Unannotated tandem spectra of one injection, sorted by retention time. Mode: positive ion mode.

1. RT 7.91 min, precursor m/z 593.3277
|M/Z|Abundance|
|-----|-----|
|591.3195|100|
|263.2446|86|
|184.1833|72|
|537.2669|71|
|481.1892|65|
|283.0895|63|
|411.3650|62|
|433.1281|62|
|493.2714|62|
|591.3684|61|
|591.4112|58|
|140.8419|53|
|178.1264|52|
|573.4111|48|
|587.1928|47|
|169.1345|46|
|255.0945|44|
|293.1700|43|

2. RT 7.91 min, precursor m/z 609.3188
|M/Z|Abundance|
|-----|-----|
|609.3143|100|
|497.1993|25|
|133.0901|24|
|423.3058|24|
|607.3699|23|
|535.2690|23|
|81.0677|22|
|149.0930|21|
|533.3559|21|
|449.1872|21|
|325.2041|20|
|298.2597|20|
|329.1268|18|
|479.2857|18|
|591.3421|18|
|309.1987|17|
|244.9891|17|
|553.1583|17|

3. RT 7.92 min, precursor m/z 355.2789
|M/Z|Abundance|
|-----|-----|
|355.2803|100|
|313.2863|20|
|296.2834|16|
|171.0704|14|
|99.0832|13|
|118.0901|13|
|331.3010|13|
|332.3199|13|
|185.1297|13|
|185.1435|13|
|186.2160|13|
|95.0793|11|
|193.1278|10|
|335.3338|10|
|161.0674|9|
|239.1933|9|
|101.0271|9|
|353.3365|9|

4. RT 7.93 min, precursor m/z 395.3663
|M/Z|Abundance|
|-----|-----|
|159.1134|100|
|393.2570|52|
|157.0916|43|
|173.1260|29|
|357.3457|28|
|393.3158|28|
|184.2142|27|
|187.1476|27|
|105.0657|27|
|219.1687|27|
|225.1670|27|
|149.1451|25|
|242.1966|25|
|217.1944|24|
|253.1680|24|
|256.2030|24|
|337.3070|24|
|257.1823|22|

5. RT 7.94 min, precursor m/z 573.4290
|M/Z|Abundance|
|-----|-----|
|573.4294|100|
|337.1075|39|
|261.1118|38|
|365.1477|32|
|337.0792|30|
|229.0163|28|
|327.2825|27|
|175.1453|25|
|424.3431|24|
|313.0953|21|
|97.0642|20|
|165.0011|20|
|366.1099|20|
|383.2701|19|
|242.1392|19|
|152.1040|18|
|423.3174|18|
|395.3373|17|

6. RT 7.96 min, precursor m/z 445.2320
|M/Z|Abundance|
|-----|-----|
|445.2275|100|
|443.3298|40|
|287.1994|39|
|427.3575|30|
|345.1906|22|
|241.2057|22|
|269.1882|19|
|409.3255|18|
|393.3441|17|
|175.0965|17|
|425.3511|16|
|173.0964|14|
|175.1191|14|
|429.3853|14|
|125.1330|13|
|343.2708|13|
|135.1154|12|
|389.1655|12|

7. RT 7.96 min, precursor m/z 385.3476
|M/Z|Abundance|
|-----|-----|
|367.3383|100|
|368.3381|41|
|190.1711|41|
|369.3542|39|
|159.1184|34|
|177.1324|26|
|201.1564|25|
|256.1794|25|
|383.3268|25|
|255.1768|24|
|367.2155|23|
|207.1852|23|
|363.2293|22|
|242.1912|21|
|149.1318|21|
|213.1478|21|
|97.0940|21|
|199.1405|20|

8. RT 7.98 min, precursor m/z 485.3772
|M/Z|Abundance|
|-----|-----|
|485.3823|100|
|185.1141|9|
|142.0913|7|
|351.1095|7|
|406.3141|7|
|245.0224|7|
|243.0132|6|
|144.0743|6|
|465.3569|6|
|95.0505|6|
|247.2500|6|
|340.3237|6|
|420.3991|5|
|283.1497|5|
|442.3480|5|
|447.3147|5|
|482.4281|5|
|483.3273|4|

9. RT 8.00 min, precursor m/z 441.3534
|M/Z|Abundance|
|-----|-----|
|441.3491|100|
|425.3327|13|
|425.3618|9|
|109.1034|6|
|423.3253|6|
|125.0989|6|
|383.3441|5|
|233.0731|5|
|237.1924|5|
|347.2624|4|
|179.0645|4|
|157.1026|4|
|163.1486|4|
|219.1897|4|
|425.2815|4|
|397.3450|4|
|327.2040|4|
|405.2318|3|

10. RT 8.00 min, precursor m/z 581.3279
|M/Z|Abundance|
|-----|-----|
|581.3268|100|
|262.9947|14|
|479.2810|10|
|293.1097|9|
|235.0172|8|
|305.1227|8|
|393.1347|8|
|579.3449|7|
|165.0914|7|
|238.0495|7|
|259.1277|7|
|107.0806|7|
|305.0544|7|
|355.2561|7|
|262.1045|7|
|525.2539|7|
|251.0105|6|
|391.6736|6|

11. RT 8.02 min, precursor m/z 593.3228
|M/Z|Abundance|
|-----|-----|
|593.3286|100|
|537.2692|19|
|295.1868|4|
|537.2158|4|
|481.1832|4|
|347.2332|3|
|462.1882|3|
|499.2854|3|
|296.2424|3|
|123.0753|3|
|384.2516|3|
|163.0424|3|
|335.1331|3|
|463.1643|3|
|438.1447|2|
|299.2164|2|
|250.1221|2|
|263.0752|2|

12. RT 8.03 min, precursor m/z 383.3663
|M/Z|Abundance|
|-----|-----|
|383.3654|100|
|95.0865|42|
|161.1321|27|
|265.2483|27|
|364.3249|24|
|363.3228|22|
|203.1466|21|
|325.2196|20|
|203.1735|19|
|381.3098|19|
|381.3401|19|
|95.0037|16|
|239.1428|16|
|201.1676|15|
|159.0900|15|
|364.2957|14|
|139.1842|12|
|365.2925|12|

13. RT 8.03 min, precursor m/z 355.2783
|M/Z|Abundance|
|-----|-----|
|355.2766|100|
|353.3078|40|
|331.3055|35|
|339.3207|33|
|183.1104|22|
|214.1478|19|
|332.3087|19|
|139.1103|18|
|177.0839|18|
|111.0719|16|
|251.2436|16|
|178.1705|15|
|335.2238|15|
|169.1198|14|
|175.1502|14|
|123.1173|13|
|222.0539|12|
|213.1254|10|

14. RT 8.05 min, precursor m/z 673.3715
|M/Z|Abundance|
|-----|-----|
|673.3685|100|
|407.2064|77|
|249.0644|43|
|669.9387|42|
|277.0668|39|
|670.4286|39|
|671.4241|37|
|233.1713|36|
|325.1935|35|
|361.2368|34|
|175.1427|34|
|401.2096|33|
|247.0627|32|
|311.0574|31|
|323.0719|31|
|365.2210|31|
|241.1538|30|
|407.1652|30|

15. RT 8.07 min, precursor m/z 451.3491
|M/Z|Abundance|
|-----|-----|
|449.3076|100|
|169.0767|70|
|188.1092|67|
|231.2074|55|
|147.1153|53|
|201.1444|52|
|431.3569|48|
|292.2668|47|
|177.1582|45|
|251.1465|45|
|290.2601|45|
|201.1602|42|
|275.1812|42|
|449.4023|41|
|211.1484|39|
|414.3378|38|
|149.1071|37|
|169.1752|37|

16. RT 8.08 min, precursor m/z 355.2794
|M/Z|Abundance|
|-----|-----|
|355.2799|100|
|201.1710|19|
|331.2969|18|
|123.0899|17|
|99.0613|17|
|279.2363|15|
|301.2697|15|
|331.2493|15|
|297.2473|15|
|121.0568|14|
|317.3264|12|
|135.0650|12|
|332.2003|11|
|353.3202|10|
|353.1670|3|

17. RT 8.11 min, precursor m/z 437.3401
|M/Z|Abundance|
|-----|-----|
|437.3368|100|
|435.3051|14|
|419.3800|10|
|191.1450|10|
|151.1517|9|
|215.1760|9|
|135.1184|8|
|435.3854|8|
|267.2142|8|
|283.1109|7|
|154.1258|7|
|420.2824|7|
|81.0680|7|
|202.1723|6|
|203.1301|6|
|176.1180|5|
|309.2436|5|
|187.1460|5|

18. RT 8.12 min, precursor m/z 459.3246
|M/Z|Abundance|
|-----|-----|
|457.3434|100|
|459.3202|87|
|439.3590|84|
|457.3876|76|
|411.3695|41|
|440.3733|34|
|301.2209|26|
|411.2917|21|
|350.3384|21|
|439.2416|20|
|457.2768|20|
|189.0779|20|
|313.2352|20|
|193.1311|19|
|393.3500|19|
|131.0683|18|
|177.0918|17|
|165.1251|17|

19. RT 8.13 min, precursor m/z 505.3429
|M/Z|Abundance|
|-----|-----|
|505.3449|100|
|503.3184|25|
|108.0929|16|
|111.1058|15|
|273.1868|14|
|199.0053|13|
|481.3696|13|
|484.4412|11|
|425.2701|10|
|113.1045|9|
|327.1972|9|
|463.3459|9|
|223.0628|8|
|311.2094|8|
|503.3549|8|
|467.3119|8|
|467.3521|8|
|179.0894|7|

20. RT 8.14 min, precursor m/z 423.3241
|M/Z|Abundance|
|-----|-----|
|423.3204|100|
|180.9853|41|
|367.2607|27|
|405.3502|24|
|421.3585|20|
|329.2588|20|
|229.1377|19|
|367.1691|19|
|380.2822|18|
|402.4860|18|
|201.1668|17|
|229.1802|16|
|110.1045|16|
|227.1394|16|
|162.9785|16|
|255.2186|13|
|421.2471|13|
|270.2150|13|

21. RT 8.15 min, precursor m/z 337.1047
|M/Z|Abundance|
|-----|-----|
|337.1030|100|
|141.1513|2|
|189.0081|2|
|335.3200|2|

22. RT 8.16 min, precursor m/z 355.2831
|M/Z|Abundance|
|-----|-----|
|355.2867|100|
|255.1672|33|
|99.0598|25|
|299.1938|22|
|152.0004|21|
|331.3301|19|
|161.1058|17|
|313.2830|15|
|335.2865|15|
|331.3041|12|
|337.2478|5|

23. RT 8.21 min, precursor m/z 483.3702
|M/Z|Abundance|
|-----|-----|
|109.0111|100|
|186.0937|95|
|481.3455|87|
|464.3837|83|
|173.1177|79|
|169.0676|78|
|211.1916|76|
|290.2468|76|
|313.2810|76|
|109.0875|73|
|448.3623|73|
|481.3738|71|
|287.2614|70|
|407.4243|67|
|174.0963|65|
|359.2368|65|
|465.4488|65|
|417.3269|64|

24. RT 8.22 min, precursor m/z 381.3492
|M/Z|Abundance|
|-----|-----|
|381.3443|100|
|127.0709|26|
|81.0735|16|
|201.1623|15|
|255.2142|10|
|133.0881|9|
|213.1743|9|
|315.2928|9|
|379.3099|8|
|123.1151|7|
|145.0945|7|
|93.0360|7|
|139.1251|7|
|311.2743|7|
|207.2203|7|
|275.2439|7|
|287.2841|7|
|187.1219|7|

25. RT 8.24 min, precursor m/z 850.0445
|M/Z|Abundance|
|-----|-----|
|807.9879|100|
|427.3470|30|
|627.5659|16|
|807.9268|15|
|299.8960|14|
|808.9829|14|
|391.9431|14|
|234.1678|12|
|411.3550|11|
|247.9276|11|
|268.9293|11|
|523.8620|11|
|848.4529|10|
|297.1636|10|
|359.9553|10|
|487.2828|10|
|293.2214|9|
|411.9404|9|

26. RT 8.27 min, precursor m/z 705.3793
|M/Z|Abundance|
|-----|-----|
|705.3728|100|
|361.1589|37|
|233.1696|31|
|175.1366|30|
|447.2050|26|
|117.0759|26|
|117.0926|23|
|365.1168|21|
|476.2323|17|
|175.1069|14|
|703.5098|14|
|377.1706|14|
|365.1567|14|
|702.4724|12|
|523.2319|12|
|703.4464|12|
|89.0625|11|
|391.1314|11|

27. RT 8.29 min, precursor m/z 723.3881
|M/Z|Abundance|
|-----|-----|
|723.3972|100|
|721.3592|22|
|721.4077|16|
|550.4813|13|
|593.3078|12|
|447.2770|12|
|721.5585|12|
|551.2911|11|
|679.1317|11|
|621.2724|10|
|365.1251|9|
|420.1628|9|
|457.3241|9|
|321.1245|9|
|556.1648|9|
|721.5134|9|
|277.1476|8|
|667.2595|8|

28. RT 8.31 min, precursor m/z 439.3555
|M/Z|Abundance|
|-----|-----|
|167.1328|100|
|124.1043|97|
|124.0846|93|
|109.0944|90|
|123.0765|90|
|437.3035|89|
|190.1626|87|
|147.1023|85|
|115.0739|83|
|437.3260|83|
|242.1748|82|
|208.1557|81|
|177.1387|79|
|422.3438|79|
|233.0641|76|
|96.0921|75|
|305.3157|75|
|419.3405|75|

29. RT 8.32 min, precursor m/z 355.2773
|M/Z|Abundance|
|-----|-----|
|337.3267|100|
|213.2029|90|
|139.0975|63|
|299.2548|49|
|283.1057|44|
|283.2187|38|
|353.3730|29|

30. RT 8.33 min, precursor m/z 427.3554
|M/Z|Abundance|
|-----|-----|
|427.3498|100|
|257.2275|36|
|425.3728|24|
|217.2023|22|
|205.1977|21|
|95.0842|20|
|107.0885|19|
|425.3260|19|
|112.0694|18|
|425.3051|17|
|165.0891|17|
|161.0959|16|
|109.0614|16|
|325.3065|15|
|165.1597|15|
|275.2371|15|
|179.1720|14|
|329.2905|14|

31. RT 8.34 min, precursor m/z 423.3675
|M/Z|Abundance|
|-----|-----|
|205.1961|100|
|180.9902|92|
|217.1745|68|
|217.1960|68|
|107.0857|67|
|207.1780|66|
|93.0702|62|
|191.1800|62|
|109.0989|58|
|203.1767|55|
|179.1389|55|
|231.1833|54|
|421.3416|54|
|137.1343|53|
|187.1413|52|
|175.1532|48|
|163.1487|43|
|215.1617|42|

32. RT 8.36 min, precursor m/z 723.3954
|M/Z|Abundance|
|-----|-----|
|723.3909|100|
|415.3564|20|
|667.3093|14|
|611.2571|9|
|293.1850|7|
|233.1601|7|
|537.1992|7|
|555.1725|7|
|335.2211|7|
|235.1540|6|
|310.2988|6|
|272.1766|6|
|668.3320|6|
|101.0971|6|
|364.1701|6|
|621.3170|6|
|500.0912|5|
|302.2041|5|

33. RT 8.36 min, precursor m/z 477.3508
|M/Z|Abundance|
|-----|-----|
|477.3490|100|
|475.3767|5|
|225.1272|4|
|438.3526|4|
|259.0312|4|
|197.1474|3|
|129.0496|3|
|113.0592|3|
|209.1061|3|
|457.3709|2|
|121.1004|2|
|267.1633|2|
|443.3872|2|
|475.3170|2|
|415.3298|2|
|475.3444|2|
|437.2622|2|
|437.3378|1|

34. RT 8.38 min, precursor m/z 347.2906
|M/Z|Abundance|
|-----|-----|
|347.2914|100|
|234.0930|14|
|164.0800|14|
|171.1179|10|
|303.1888|9|
|293.9066|6|

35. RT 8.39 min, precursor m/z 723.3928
|M/Z|Abundance|
|-----|-----|
|723.3843|100|
|337.1025|74|
|721.3998|23|
|337.0684|19|
|721.5194|18|
|389.1085|14|
|721.4379|14|
|336.9542|14|
|232.1692|13|
|390.2314|13|
|698.3569|12|
|189.0569|12|
|324.2083|11|
|451.2025|11|
|639.4098|11|
|253.0715|11|
|309.1983|11|
|465.1848|11|

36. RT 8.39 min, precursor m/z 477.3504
|M/Z|Abundance|
|-----|-----|
|477.3573|100|
|247.0072|10|
|475.3636|9|
|293.1994|8|
|332.1213|6|
|325.3172|5|
|461.3310|5|
|223.1150|5|
|289.1606|4|
|280.2631|4|
|475.1397|3|
|391.2614|2|

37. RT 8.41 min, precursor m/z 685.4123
|M/Z|Abundance|
|-----|-----|
|295.0050|100|
|483.2113|76|
|297.0251|74|
|425.1442|68|
|267.0087|65|
|613.3448|62|
|481.1981|57|
|225.0410|54|
|611.3116|51|
|315.0357|45|
|315.0291|43|
|313.0230|38|
|537.2679|37|
|369.0816|36|
|251.0105|36|
|177.0136|31|
|221.0051|29|
|223.0018|29|

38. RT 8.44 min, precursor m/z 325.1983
|M/Z|Abundance|
|-----|-----|
|167.1817|100|
|99.0434|98|
|202.1111|83|
|292.8872|81|
|246.2438|71|
|186.2239|70|
|131.8960|68|
|269.1325|67|
|322.8413|40|

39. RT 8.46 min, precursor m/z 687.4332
|M/Z|Abundance|
|-----|-----|
|297.0229|100|
|315.0347|66|
|249.0018|59|
|251.0177|51|
|427.1580|44|
|613.3621|39|
|483.2185|32|
|557.2944|31|
|383.2125|31|
|371.0968|30|
|481.2029|29|
|295.0034|28|
|425.1460|26|
|269.0312|26|
|509.2655|24|
|223.0225|22|
|267.0062|20|
|225.0435|20|

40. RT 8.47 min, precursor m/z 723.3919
|M/Z|Abundance|
|-----|-----|
|723.3920|100|
|721.3986|21|
|611.2664|16|
|721.5091|15|
|409.1431|11|
|667.3270|10|
|667.3876|10|
|521.2823|9|
|117.0814|9|
|443.0748|9|
|373.1382|8|
|322.1254|8|
|667.2731|8|
|351.1590|8|
|491.1646|8|
|337.0941|7|
|413.3053|7|
|421.2053|7|

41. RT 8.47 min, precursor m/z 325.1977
|M/Z|Abundance|
|-----|-----|
|325.1960|100|
|171.1170|12|
|280.2417|10|
|279.1947|9|
|131.0822|9|
|307.1385|5|
|265.1008|3|

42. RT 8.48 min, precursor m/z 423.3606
|M/Z|Abundance|
|-----|-----|
|423.3563|100|
|421.3442|56|
|111.1116|36|
|95.0863|34|
|185.1080|25|
|217.1962|25|
|149.1365|24|
|198.9906|23|
|421.4054|22|
|180.9839|20|
|327.2547|20|
|139.0312|19|
|110.1078|19|
|307.3040|19|
|311.1075|19|
|271.2418|18|
|146.0955|18|
|123.0768|18|

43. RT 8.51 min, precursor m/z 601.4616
|M/Z|Abundance|
|-----|-----|
|601.4576|100|
|318.1035|8|
|151.1225|8|
|584.4422|7|
|163.0794|6|
|345.1902|6|
|525.4069|6|
|105.0556|6|
|261.1006|6|
|208.0457|6|
|333.2208|5|
|485.3345|5|
|562.5120|5|
|300.1933|5|
|309.2713|5|
|411.3612|5|
|500.4039|5|
|599.4614|5|

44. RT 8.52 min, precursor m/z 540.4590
|M/Z|Abundance|
|-----|-----|
|540.4625|100|
|522.4675|12|
|174.1109|11|
|91.0531|8|
|191.1098|7|
|282.2784|6|
|111.0445|6|
|537.3948|6|
|261.1108|5|
|211.1090|5|
|383.2079|5|
|157.1053|5|
|138.0907|5|
|507.4098|4|
|167.1367|4|
|160.1026|4|
|381.3342|4|
|538.3389|4|

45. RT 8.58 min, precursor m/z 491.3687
|M/Z|Abundance|
|-----|-----|
|491.3735|100|
|209.1183|41|
|451.3404|40|
|451.3628|38|
|190.1250|22|
|476.3795|22|
|181.0626|22|
|489.3347|20|
|175.0822|20|
|149.0993|19|
|234.2044|19|
|181.1266|17|
|123.1154|16|
|175.1312|15|
|125.0655|14|
|443.4502|14|
|298.3533|14|
|308.2038|14|

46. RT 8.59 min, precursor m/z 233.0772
|M/Z|Abundance|
|-----|-----|
|233.0762|100|
|123.7956|8|

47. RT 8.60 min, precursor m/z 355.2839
|M/Z|Abundance|
|-----|-----|
|337.3417|100|
|353.2824|87|
|337.1901|83|
|279.2368|81|
|126.1378|69|
|338.3322|58|

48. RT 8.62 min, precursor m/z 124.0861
|M/Z|Abundance|
|-----|-----|
|124.0880|100|
|83.0597|7|

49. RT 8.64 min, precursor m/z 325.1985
|M/Z|Abundance|
|-----|-----|
|325.1978|100|
|88.0609|14|
|186.1828|7|
|211.0629|6|
|144.0736|6|
|97.1059|6|
|323.3251|5|
|242.2519|5|
|202.1577|5|
|171.9792|4|
|243.2169|4|
|169.0111|3|
|260.9315|2|

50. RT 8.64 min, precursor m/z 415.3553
|M/Z|Abundance|
|-----|-----|
|415.3500|100|
|413.3832|37|
|395.3761|34|
|163.1502|19|
|413.2860|19|
|145.1033|19|
|261.2542|18|
|395.3451|18|
|95.0882|15|
|233.2207|13|
|396.3596|13|
|175.1556|13|
|333.3182|13|
|107.0818|13|
|253.1923|13|
|369.3264|13|
|121.0667|12|
|396.3216|12|

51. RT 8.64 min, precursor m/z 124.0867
|M/Z|Abundance|
|-----|-----|
|124.0828|100|
|124.0447|12|
|123.0452|8|
|124.0075|7|

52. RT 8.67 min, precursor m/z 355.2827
|M/Z|Abundance|
|-----|-----|
|355.2838|100|
|353.2666|23|
|125.1196|19|
|109.1050|18|
|195.2133|17|
|313.3188|15|
|353.2910|15|
|279.2334|15|
|251.2348|14|
|331.3249|13|
|269.2471|11|

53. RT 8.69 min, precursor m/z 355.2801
|M/Z|Abundance|
|-----|-----|
|355.2756|100|
|111.1099|16|
|84.0829|13|
|127.1495|12|
|125.1214|11|
|321.3571|10|
|353.1334|10|
|273.1573|7|
|265.1946|7|
|284.2785|7|
|295.3033|5|
|283.2423|5|
|352.6735|5|
|335.2344|5|
|85.1035|3|

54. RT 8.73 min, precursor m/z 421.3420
|M/Z|Abundance|
|-----|-----|
|217.1552|100|
|180.9820|75|
|419.2786|39|
|109.1047|35|
|405.3627|34|
|239.2366|24|
|249.1320|24|
|218.1550|23|
|321.2510|22|
|261.2328|22|
|339.2379|22|
|110.0606|21|
|349.1689|21|
|367.1761|21|
|164.1365|20|
|401.0299|19|
|217.1243|18|
|205.1580|18|

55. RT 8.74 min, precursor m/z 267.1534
|M/Z|Abundance|
|-----|-----|
|127.1525|100|
|249.1421|79|
|98.9798|73|
|250.1212|56|
|265.1362|56|
|191.1699|47|
|222.1240|23|
|231.1267|16|

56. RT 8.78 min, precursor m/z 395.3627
|M/Z|Abundance|
|-----|-----|
|139.1153|100|
|393.2414|88|
|159.1130|84|
|109.0631|70|
|159.0918|70|
|235.2321|70|
|125.1396|62|
|148.1010|60|
|95.0852|58|
|127.0385|58|
|171.0857|55|
|121.1004|53|
|140.1196|53|
|184.0700|53|
|295.2469|53|
|323.2822|52|
|193.1770|51|
|131.0881|50|

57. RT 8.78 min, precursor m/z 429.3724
|M/Z|Abundance|
|-----|-----|
|427.3615|100|
|97.0943|78|
|383.3559|78|
|175.1094|73|
|411.3712|61|
|211.1524|53|
|412.3762|51|
|175.0818|49|
|393.3465|45|
|257.1866|44|
|221.1504|43|
|107.0819|43|
|287.2589|42|
|414.3647|41|
|195.1208|38|
|163.1411|37|
|121.1031|36|
|394.3568|36|

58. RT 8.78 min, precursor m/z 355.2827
|M/Z|Abundance|
|-----|-----|
|355.2779|100|
|125.0991|11|
|163.0753|9|
|295.1943|8|
|282.1988|6|
|286.7595|5|
|337.1766|5|
|194.2442|4|

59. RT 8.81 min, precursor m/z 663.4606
|M/Z|Abundance|
|-----|-----|
|663.4515|100|
|495.2661|52|
|521.4589|50|
|607.4019|37|
|551.3142|32|
|522.4619|31|
|383.1429|31|
|439.2039|22|
|496.2651|21|
|327.0719|19|
|608.3992|17|
|661.4639|12|
|440.2002|11|
|661.4340|11|
|339.2848|9|
|251.0467|9|
|607.2839|9|
|271.1848|8|

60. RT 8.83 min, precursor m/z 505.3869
|M/Z|Abundance|
|-----|-----|
|221.1968|100|
|408.3083|84|
|487.4398|82|
|503.3427|76|
|445.3579|72|
|417.3286|68|
|124.0845|63|
|185.1586|58|
|486.3250|56|
|335.2727|53|
|211.1499|47|
|427.3438|46|
|436.3092|46|
|225.2063|37|
|404.2907|35|
|503.4096|28|
|279.1977|20|
|469.3937|14|

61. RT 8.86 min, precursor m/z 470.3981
|M/Z|Abundance|
|-----|-----|
|429.3723|100|
|430.3827|28|
|411.3720|15|
|431.3862|13|
|430.3479|13|
|429.3109|12|
|177.1265|11|
|161.1295|9|
|195.1275|7|
|141.0975|7|
|447.3470|7|
|448.3842|7|
|173.1392|6|
|187.1208|6|
|143.0807|6|
|221.2337|6|
|283.2246|5|
|159.1157|5|

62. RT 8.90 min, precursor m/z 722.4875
|M/Z|Abundance|
|-----|-----|
|495.2580|100|
|663.4578|96|
|325.1987|56|
|439.1997|53|
|551.3237|47|
|327.0811|47|
|664.4553|33|
|607.3912|32|
|608.3896|32|
|552.3344|28|
|496.2424|26|
|419.3585|25|
|551.2794|24|
|685.4420|24|
|440.2004|23|
|326.1951|21|
|203.1772|18|
|663.3535|17|

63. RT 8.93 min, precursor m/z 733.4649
|M/Z|Abundance|
|-----|-----|
|337.1059|100|
|419.3479|21|
|338.1057|21|
|309.3073|15|
|420.3433|10|
|731.5064|4|
|233.1844|4|
|310.3300|3|
|701.4857|3|
|339.1166|3|
|340.3413|3|
|325.2601|3|
|457.3011|3|
|730.9279|3|
|170.0535|3|
|291.2878|3|
|215.1747|2|
|338.0599|2|

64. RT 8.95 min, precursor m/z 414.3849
|M/Z|Abundance|
|-----|-----|
|309.3141|100|
|412.3121|44|
|137.1282|28|
|279.0687|25|
|279.2451|23|
|309.2349|22|
|241.1557|22|
|253.2404|22|
|291.2705|19|
|135.0614|17|
|175.1435|17|
|376.2326|16|
|195.9700|14|
|412.4274|14|
|358.1619|14|
|309.2823|13|
|399.2980|11|
|411.2579|9|

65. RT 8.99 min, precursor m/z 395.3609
|M/Z|Abundance|
|-----|-----|
|395.3593|100|
|105.0677|44|
|309.2985|26|
|161.1193|22|
|159.1254|20|
|147.1183|20|
|190.1664|19|
|297.2623|19|
|266.2480|18|
|97.0655|18|
|251.1650|18|
|275.2418|18|
|216.1777|17|
|121.0941|16|
|227.1680|16|
|291.3140|16|
|125.1324|15|
|207.2273|15|

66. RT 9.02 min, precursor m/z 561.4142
|M/Z|Abundance|
|-----|-----|
|561.4175|100|
|559.3982|26|
|559.5039|16|
|325.1953|14|
|346.2749|14|
|207.0882|13|
|173.0987|12|
|412.3039|12|
|227.1636|11|
|429.3754|11|
|559.4643|11|
|283.2045|10|
|255.2309|10|
|180.1130|10|
|279.1580|10|
|263.1982|9|
|305.1573|9|
|245.2365|9|

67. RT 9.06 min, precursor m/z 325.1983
|M/Z|Abundance|
|-----|-----|
|325.1984|100|
|323.3304|11|
|269.1170|7|
|95.0752|7|
|203.0099|7|
|155.1368|6|
|157.1168|6|
|193.0657|6|
|115.1099|6|
|306.3193|6|
|258.1133|5|
|251.9110|4|
|307.1735|4|
|323.1734|4|

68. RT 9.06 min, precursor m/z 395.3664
|M/Z|Abundance|
|-----|-----|
|159.1114|100|
|145.1059|83|
|157.1042|83|
|255.2195|70|
|95.0807|61|
|233.1506|58|
|393.3420|55|
|126.1431|53|
|172.1273|50|
|213.1662|48|
|193.1758|47|
|132.0854|45|
|187.1495|44|
|241.2005|44|
|146.0978|43|
|149.0914|43|
|119.0857|42|
|171.1138|42|

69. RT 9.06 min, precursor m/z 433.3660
|M/Z|Abundance|
|-----|-----|
|303.1967|100|
|431.3033|91|
|177.1601|82|
|291.1641|77|
|414.3869|75|
|397.3717|64|
|305.1380|59|
|239.0990|52|
|431.2686|52|
|431.3462|45|
|96.9010|34|
|337.3309|32|
|413.3356|20|

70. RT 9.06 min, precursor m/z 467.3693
|M/Z|Abundance|
|-----|-----|
|467.3718|100|
|98.1006|12|
|237.0496|11|
|99.0456|11|
|323.3412|10|
|99.0826|10|
|219.2117|10|
|447.3964|9|
|256.2535|8|
|415.2528|8|
|447.3373|8|
|449.2750|7|
|230.1135|7|
|124.0871|7|
|465.3576|7|
|447.4653|6|
|247.2369|5|
|280.1745|5|

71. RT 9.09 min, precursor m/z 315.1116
|M/Z|Abundance|
|-----|-----|
|149.0606|100|
|149.0385|49|
|209.0691|24|
|313.1802|22|
|255.1559|19|
|295.1033|15|
|201.1310|13|
|255.1841|13|
|150.0857|6|
|290.9202|6|
|257.1905|4|

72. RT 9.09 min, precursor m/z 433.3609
|M/Z|Abundance|
|-----|-----|
|433.3611|100|
|431.3813|11|
|239.1503|11|
|262.1532|10|
|431.3389|9|
|123.0762|8|
|277.1801|7|
|118.0867|7|
|206.1177|6|
|249.2344|6|
|171.1117|5|
|185.1325|5|
|233.0772|4|
|365.1203|2|

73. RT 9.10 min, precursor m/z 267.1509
|M/Z|Abundance|
|-----|-----|
|267.1500|100|
|128.9138|23|
|207.2073|14|
|207.1206|11|

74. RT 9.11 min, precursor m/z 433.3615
|M/Z|Abundance|
|-----|-----|
|433.3659|100|
|431.3383|22|
|97.1088|15|
|155.0314|12|
|356.2978|8|
|214.1396|8|
|373.3344|6|
|118.0530|6|
|125.0660|6|
|345.2711|6|
|431.3871|5|
|239.1067|5|
|431.1689|4|
|430.3618|4|
|320.2632|3|
|364.2899|3|
|108.1298|3|

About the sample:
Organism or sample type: Homo sapiens
Mass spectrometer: maXis
Preparation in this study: Swabs extracted with 80% methanol containing sulfamethazine, sonicated, incubated, lyophilised; reverse-phase C18 LC-MS/MS on a maXis II QTOF, positive electrospray.
Study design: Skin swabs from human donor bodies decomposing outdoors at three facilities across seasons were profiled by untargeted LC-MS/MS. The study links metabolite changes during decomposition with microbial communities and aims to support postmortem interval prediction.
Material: skin swab
Method: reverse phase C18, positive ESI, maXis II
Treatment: decomposition of donor body outdoors
Clinical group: deceased
Extract: 80% methanol
Data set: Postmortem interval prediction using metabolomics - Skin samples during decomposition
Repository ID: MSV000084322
